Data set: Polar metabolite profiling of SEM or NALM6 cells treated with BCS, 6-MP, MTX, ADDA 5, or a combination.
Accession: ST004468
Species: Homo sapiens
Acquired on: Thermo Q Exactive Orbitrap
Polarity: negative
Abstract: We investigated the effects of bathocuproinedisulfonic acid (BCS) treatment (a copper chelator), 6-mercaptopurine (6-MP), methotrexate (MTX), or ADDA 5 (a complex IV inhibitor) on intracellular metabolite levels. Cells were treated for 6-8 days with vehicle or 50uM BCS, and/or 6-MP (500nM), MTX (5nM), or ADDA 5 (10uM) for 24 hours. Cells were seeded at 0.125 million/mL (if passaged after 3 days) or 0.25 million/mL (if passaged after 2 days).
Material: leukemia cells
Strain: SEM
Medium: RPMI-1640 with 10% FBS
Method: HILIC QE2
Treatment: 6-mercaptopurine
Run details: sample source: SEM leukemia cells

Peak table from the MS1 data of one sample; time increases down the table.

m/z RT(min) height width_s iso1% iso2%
257.981 10.42 2.7e6 3 17 15
294.083 10.42 1.8e6 28 - -
112.014 10.42 1.4e6 18 - -
375.038 10.42 1.1e6 3 - -
147.026 10.42 9.0e5 15 - -
393.048 10.42 6.5e5 4 - -
276.073 10.42 6.0e5 6 - -
382.966 10.42 5.0e5 23 19 -
382.063 10.42 3.6e5 4 35 -
365.054 10.42 3.4e5 23 - -
230.067 10.42 3.2e5 3 - -
276.987 10.42 3.1e5 3 - -
374.041 10.42 2.8e5 4 - -
234.062 10.42 2.7e5 23 - -
261.073 10.42 2.4e5 3 - -
176.057 10.42 2.1e5 10 - -
260.992 10.42 2.0e5 4 - -
449.105 10.42 1.9e5 23 - -
142.016 10.42 1.9e5 22 - -
430.062 10.42 1.8e5 15 - -
248.078 10.42 1.8e5 5 - -
183.972 10.44 1.7e6 23 - -
147.077 10.44 3.4e5 7 - -
129.028 10.44 3.1e5 13 - -
216.052 10.44 3.0e5 19 - -
191.089 10.44 2.9e5 6 - -
122.026 10.44 2.1e5 38 - -
204.052 10.44 2.1e5 32 - -
338.976 10.44 2.0e5 15 - -
366.068 10.47 1.5e6 24 16 -
368.009 10.47 5.2e5 15 16 -
504.009 10.47 3.9e5 10 25 -
87.012 10.47 2.8e5 7 - -
633.027 10.47 2.6e5 8 - -
295.087 10.47 2.5e5 18 - -
193.063 10.47 2.4e5 12 - -
113.007 10.47 2.0e5 23 - -
157.015 10.47 1.8e5 25 - -
289.068 10.48 2.4e5 13 - -
417.053 10.49 8.7e5 10 - -
152.037 10.49 2.3e5 25 - -
213.079 10.49 1.8e5 495 - -
421.024 10.51 2.9e5 18 - -
615.017 10.51 2.5e5 8 34 -
406.032 10.51 2.6e6 12 - -
424.042 10.51 2.3e6 13 - -
399.042 10.51 1.1e6 12 11 -
440.998 10.51 8.1e5 10 17 -
170.047 10.51 5.5e5 16 - -
187.026 10.51 2.1e5 34 - -
518.976 10.51 1.9e5 9 36 -
439.035 10.51 1.9e5 10 - -
171.140 10.51 1.8e5 146 - -
140.037 10.54 4.9e5 18 - -
520.004 10.54 2.6e5 12 35 -
325.078 10.54 2.3e5 12 - -
185.009 10.54 1.7e5 9 - -
257.981 10.56 1.4e6 5 10 -
602.988 10.56 3.2e5 3 22 -
381.048 10.56 3.1e5 23 - -
228.997 10.56 1.1e6 18 7 -
184.026 10.56 9.7e5 15 - -
72.993 10.56 5.8e5 16 - -
382.063 10.56 5.2e5 4 - -
119.000 10.56 4.8e5 15 - -
189.022 10.56 4.1e5 16 - -
574.091 10.56 4.0e5 15 - -
422.989 10.56 3.6e5 13 - -
233.011 10.56 3.2e5 15 - -
367.052 10.59 1.9e6 3 11 -
385.063 10.59 9.0e5 3 - -
201.005 10.59 8.3e5 18 - -
177.030 10.59 6.3e5 6 - -
166.016 10.59 5.3e5 15 - -
438.983 10.59 5.2e5 12 25 -
338.073 10.59 3.9e5 5 - -
246.975 10.59 3.7e5 12 - -
319.078 10.59 2.7e5 3 - -
456.993 10.59 2.7e5 12 21 27
363.069 10.59 2.7e5 6 - -
351.057 10.59 1.9e5 4 - -
242.031 10.59 1.7e5 19 - -
232.047 10.61 2.2e5 22 - -
437.019 10.61 1.5e6 13 14 -
416.040 10.61 5.5e5 13 23 -
190.073 10.61 4.2e5 28 - -
596.073 10.61 2.5e5 16 - -
247.967 10.61 2.3e5 14 - -
75.026 10.61 1.8e5 13 - -
459.001 10.63 3.0e5 13 - -
154.982 10.64 4.3e5 16 - -
453.994 10.64 3.6e5 12 20 -
163.019 10.64 1.8e5 7 - -
260.041 10.64 1.8e5 19 - -
351.094 10.69 3.1e5 44 - -
261.109 10.69 1.6e5 10 - -
333.059 10.74 5.5e5 11 12 -
323.062 10.76 8.6e5 18 13 -
379.966 10.76 4.2e5 23 14 10
580.956 10.76 3.2e5 20 - -
116.984 10.76 2.2e5 40 - -
259.022 10.76 2.1e5 15 - -
338.073 10.78 5.2e5 3 - -
364.053 10.78 4.3e5 3 - -
76.970 10.78 3.8e5 149 - -
303.055 10.78 3.2e5 23 - -
578.961 10.80 2.2e6 23 26 -
335.976 10.81 5.3e5 22 - -
125.026 10.81 3.6e5 19 - -
198.987 10.81 2.6e5 19 - -
369.031 10.81 2.6e5 12 - -
116.037 10.81 2.0e5 83 - -
407.083 10.81 2.0e5 23 - -
302.052 10.83 2.6e6 23 - -
391.033 10.83 2.3e6 3 - -
361.023 10.83 1.9e6 3 11 3
367.052 10.83 1.7e6 3 14 -
320.063 10.83 1.7e6 3 14 -
503.055 10.83 1.3e6 3 20 -
276.073 10.83 1.2e6 3 - -
338.074 10.83 1.1e6 3 - -
319.079 10.83 1.0e6 3 15 -
363.069 10.83 7.3e5 3 14 -
258.062 10.83 7.0e5 3 - -
390.037 10.83 6.1e5 3 - -
385.063 10.83 5.7e5 3 - -
375.038 10.83 5.7e5 3 - -
360.026 10.83 5.2e5 3 - -
364.053 10.83 4.9e5 3 - -
291.084 10.83 4.7e5 3 - -
304.061 10.83 4.6e5 4 - -
337.089 10.83 4.5e5 3 - -
275.089 10.83 4.4e5 3 - -
292.068 10.83 4.3e5 3 - -
322.078 10.83 4.1e5 3 9 -
364.992 10.83 3.8e5 3 - -
449.106 10.83 3.7e5 4 - -
413.085 10.83 3.3e5 4 - -
452.106 10.83 3.1e5 3 - -
230.068 10.83 3.0e5 3 - -
274.057 10.83 2.6e5 3 - -
301.068 10.83 2.5e5 4 - -
477.101 10.83 2.4e5 4 - -
496.095 10.83 2.3e5 4 - -
602.988 10.83 2.3e5 4 - -
403.100 10.83 2.2e5 4 - -
261.073 10.83 2.2e5 3 - -
431.095 10.83 2.1e5 4 - -
260.993 10.83 2.1e5 4 - -
248.078 10.83 2.1e5 4 - -
450.090 10.83 2.1e5 4 - -
304.068 10.83 2.0e5 3 - -
493.096 10.83 2.0e5 3 - -
240.052 10.83 2.0e5 4 - -
468.101 10.83 2.0e5 4 - -
276.988 10.83 2.0e5 3 - -
245.078 10.83 1.9e5 3 - -
434.095 10.83 1.9e5 3 - -
374.042 10.83 1.8e5 4 - -
229.987 10.83 1.8e5 5 - -
506.060 10.83 1.7e5 6 - -
228.052 10.83 1.7e5 4 - -
478.084 10.83 1.7e5 3 - -
405.116 10.83 1.7e5 6 - -
161.047 10.83 1.6e6 13 8 -
88.988 10.83 9.9e5 24 - -
135.058 10.83 6.4e5 6 - -
100.040 10.83 5.9e5 89 - -
141.021 10.83 2.6e5 46 - -
165.020 10.83 2.1e5 90 - -
351.057 10.83 2.0e5 3 - -
109.042 10.83 2.0e5 122 - -
138.987 10.83 2.0e5 34 - -
264.073 10.83 1.7e5 21 - -
165.068 10.83 1.7e5 18 - -
376.021 10.85 7.0e5 10 - -
333.028 10.85 2.6e5 9 - -
177.005 10.86 2.7e6 13 6 -
377.017 10.86 2.5e6 12 14 -
392.016 10.86 1.3e6 21 - -
349.022 10.86 8.2e5 12 9 -
362.005 10.86 8.2e5 9 - -
319.012 10.86 7.9e5 6 10 -
394.032 10.86 7.7e5 12 - -
106.024 10.86 7.2e5 18 - -
394.016 10.86 6.4e5 21 - -
365.054 10.86 3.3e5 9 - -
107.024 10.86 2.1e5 15 - -
396.972 10.86 1.9e5 15 - -
348.026 10.86 1.8e5 13 - -
453.089 10.88 3.0e5 19 - -
183.042 10.88 2.6e5 18 - -
359.007 10.88 2.1e5 12 11 -
193.036 10.88 1.8e5 16 - -
243.063 10.90 1.2e6 13 - -
445.054 10.90 3.1e5 12 17 -
345.058 10.91 1.5e6 13 13 4
213.052 10.91 3.2e5 16 - -
236.042 10.91 2.9e5 10 - -
242.055 10.91 2.6e5 13 - -
